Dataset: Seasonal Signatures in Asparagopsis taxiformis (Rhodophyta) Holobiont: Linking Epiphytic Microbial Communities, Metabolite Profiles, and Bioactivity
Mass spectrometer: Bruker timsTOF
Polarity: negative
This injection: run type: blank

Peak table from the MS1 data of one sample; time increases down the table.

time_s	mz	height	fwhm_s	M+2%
654	449.2949	7.7e4	84	-
654	535.4082	2.2e4	55	-
654	417.3410	8.7e3	68	-
654	761.5788	5.9e3	61	-
654	804.5013	5.0e3	37	-
654	735.5277	3.0e3	63	-
654	121.0297	3.0e3	46	-
654	397.3330	2.9e3	9	-
654	833.6775	2.9e3	70	-
654	144.9650	2.5e3	120	-
654	765.5573	2.4e3	49	-
655	403.3253	5.7e3	71	-
655	691.5809	3.5e3	70	-
655	563.4682	3.4e3	20	-
655	640.2930	2.3e3	15	-
655	582.3594	2.2e3	63	-
655	526.3130	2.1e3	71	-
655	411.1704	1.8e3	92	-
657	519.3912	3.3e5	86	13
657	473.3857	2.7e5	59	11
657	701.5947	8.3e4	49	21
657	715.6102	8.2e3	63	-
657	161.1006	7.9e3	36	-
657	663.4884	7.7e3	83	-
657	864.5216	5.7e3	33	-
657	141.0173	5.7e3	42	-
657	729.6268	5.5e3	48	26
657	549.3839	5.4e3	68	-
657	759.6184	3.8e3	50	-
657	611.3844	3.7e3	58	-
657	561.4460	3.6e3	75	-
657	443.1422	3.1e3	63	-
657	383.1749	2.3e3	49	-
657	740.6414	2.3e3	41	-
657	738.4728	2.1e3	35	-
657	221.1548	1.8e3	69	-
657	237.0991	1.8e3	52	-
657	755.4271	1.7e3	34	-
659	533.4069	1.7e5	54	-
659	305.1980	5.0e4	67	9
659	484.3065	3.8e4	7	-
659	579.3583	3.5e4	63	20
659	551.3634	2.7e4	57	-
659	594.3769	1.1e4	48	15
659	597.3687	9.4e3	58	-
659	677.4498	8.8e3	46	33
659	850.5068	8.0e3	35	-
659	547.4230	7.5e3	74	-
659	701.5431	5.1e3	48	-
659	723.4551	4.8e3	65	-
659	118.9269	4.1e3	33	-
659	762.5808	4.0e3	56	-
659	657.3358	3.9e3	45	-
659	501.4165	3.6e3	54	-
659	359.0157	3.2e3	9	-
659	681.6239	2.4e3	41	-
659	569.2830	1.9e3	47	-
659	294.1800	1.8e3	53	-
659	605.4484	1.7e3	44	-
661	687.5792	1.5e5	63	24
661	126.9052	1.1e5	151	-
661	617.4829	9.5e4	71	22
661	785.6701	2.6e4	59	27
661	641.5380	9.6e3	43	-
661	832.6780	6.5e3	59	-
661	328.2863	5.3e3	9	-
661	165.0412	3.7e3	7	-
661	157.1237	3.6e3	48	-
661	232.9254	2.8e3	46	-
661	363.1854	2.8e3	69	-
661	845.6365	2.5e3	43	-
661	367.1630	2.2e3	72	-
661	239.0608	2.1e3	11	-
661	320.9985	2.1e3	9	-
661	486.2735	2.0e3	77	-
661	511.2607	2.0e3	106	-
661	671.3510	1.9e3	43	-
661	773.6337	1.8e3	38	-
661	101.0611	1.7e3	18	-
662	116.9286	1.3e5	103	-
662	282.2809	4.2e4	10	-
662	672.2742	1.1e4	10	-
662	720.2959	8.4e3	8	-
662	643.5757	5.6e3	52	-
662	704.5718	4.7e3	22	-
662	127.0015	4.4e3	59	-
662	726.6259	4.2e3	40	-
662	595.4531	4.1e3	46	-
662	351.2036	3.5e3	105	-
662	326.2708	3.5e3	13	-
662	708.2512	2.3e3	21	-
662	311.1691	1.8e3	26	-
662	666.3037	1.7e3	8	-
662	742.6213	1.7e3	11	-
664	686.3094	2.2e5	10	6
664	700.3251	9.8e4	10	6
664	676.2798	2.4e4	10	31
664	117.9288	1.6e4	102	-
664	516.2883	1.2e4	10	-
664	655.5524	8.6e3	48	-
664	114.9343	7.1e3	103	-
664	640.3036	6.7e3	11	-
664	476.2766	5.9e3	10	-
664	172.9582	5.0e3	51	-
664	496.2826	4.4e3	10	-
664	299.0450	3.7e3	83	-
664	548.4257	3.1e3	79	-
664	391.0219	2.8e3	8	-
664	680.3191	2.6e3	11	-
664	381.3746	2.5e3	24	-
664	556.3028	2.4e3	8	-
664	599.3695	2.3e3	51	-
664	696.6161	2.2e3	20	-
664	703.3018	2.2e3	8	-
664	332.2958	2.0e3	6	-
664	645.5141	1.8e3	53	-
664	536.2954	1.7e3	6	-
664	736.5293	1.7e3	49	-
666	716.6066	5.8e3	56	-
666	240.0793	5.8e3	81	-
666	536.3831	2.5e3	21	-
666	380.7145	2.4e3	45	-
666	405.0375	2.2e3	7	-
666	456.2706	2.1e3	9	-
667	591.4311	1.7e3	38	-
668	831.6755	9.3e3	68	-
668	154.9476	4.9e3	64	-
668	555.2676	3.6e3	79	-
668	665.4901	2.1e3	75	-
669	543.4424	2.4e3	14	-
669	674.2894	2.1e3	12	-
670	118.9185	4.4e4	75	-
670	799.5587	1.4e4	15	21
670	130.9443	5.2e3	68	-
670	241.0748	3.9e3	66	-
670	292.8925	2.4e3	39	-
671	813.5742	1.1e4	14	26
671	620.2817	2.0e3	5	-
672	311.2963	9.1e3	7	-
672	692.2646	2.2e3	5	-
673	753.5516	2.7e3	23	-
674	789.5300	6.9e3	15	53
674	325.0105	3.2e3	8	-
674	337.3120	2.3e3	7	-
674	549.4530	2.1e3	10	-
675	529.4634	7.8e3	30	-
675	638.3093	1.7e3	5	-
676	434.3095	2.5e4	6	-
676	343.0206	3.5e3	7	-
678	849.5739	3.4e3	15	-
678	536.3192	3.1e3	6	-
678	863.5890	2.2e3	17	-
680	668.3191	7.5e3	12	-
680	682.3335	2.7e3	15	-
680	451.3800	2.5e3	17	-
680	839.5440	2.0e3	14	-
682	690.2842	6.0e4	12	5
682	676.2702	4.2e4	12	-
682	284.2603	2.1e4	12	-
682	666.2399	7.7e3	11	34
682	254.2494	2.9e3	7	-
682	101.9339	1.8e3	34	-
683	479.3753	1.7e3	14	-
685	658.2784	2.9e4	8	5
685	672.2938	1.0e4	9	-
685	648.2494	3.2e3	7	-
686	678.2776	4.9e3	18	-
687	686.3091	8.0e4	13	7
687	640.3023	3.0e3	15	-
687	476.2760	2.7e3	17	-
687	591.4635	2.1e3	16	-
688	700.3251	3.4e4	16	8
688	100.9338	1.2e4	71	-
688	680.3185	5.3e3	15	-
688	666.3034	4.0e3	13	-
688	496.2827	2.4e3	16	-
688	517.2903	1.7e3	11	-
691	115.9208	2.0e3	104	-
694	234.9210	2.4e3	22	-
695	152.8837	1.8e3	9	-
697	174.8876	3.3e3	16	-
697	176.9497	2.9e3	19	-
698	236.9166	2.4e4	16	-
698	174.9541	2.4e3	17	-
699	238.9126	1.3e4	16	-
699	135.8950	4.1e3	17	-
699	318.8854	4.0e3	10	-
699	239.9123	2.2e3	12	-
700	180.9410	3.8e3	12	-
700	320.8813	1.8e3	9	-
701	134.8948	2.9e4	28	-
701	200.8931	5.9e3	12	-
701	237.9161	4.1e3	14	-
701	240.9088	3.1e3	14	-
701	378.8530	2.3e3	11	-
702	276.8754	1.7e4	14	-
702	136.8920	9.5e3	32	-
702	178.9454	6.1e3	12	-
702	278.8720	4.0e3	12	-
702	277.8752	4.0e3	14	-
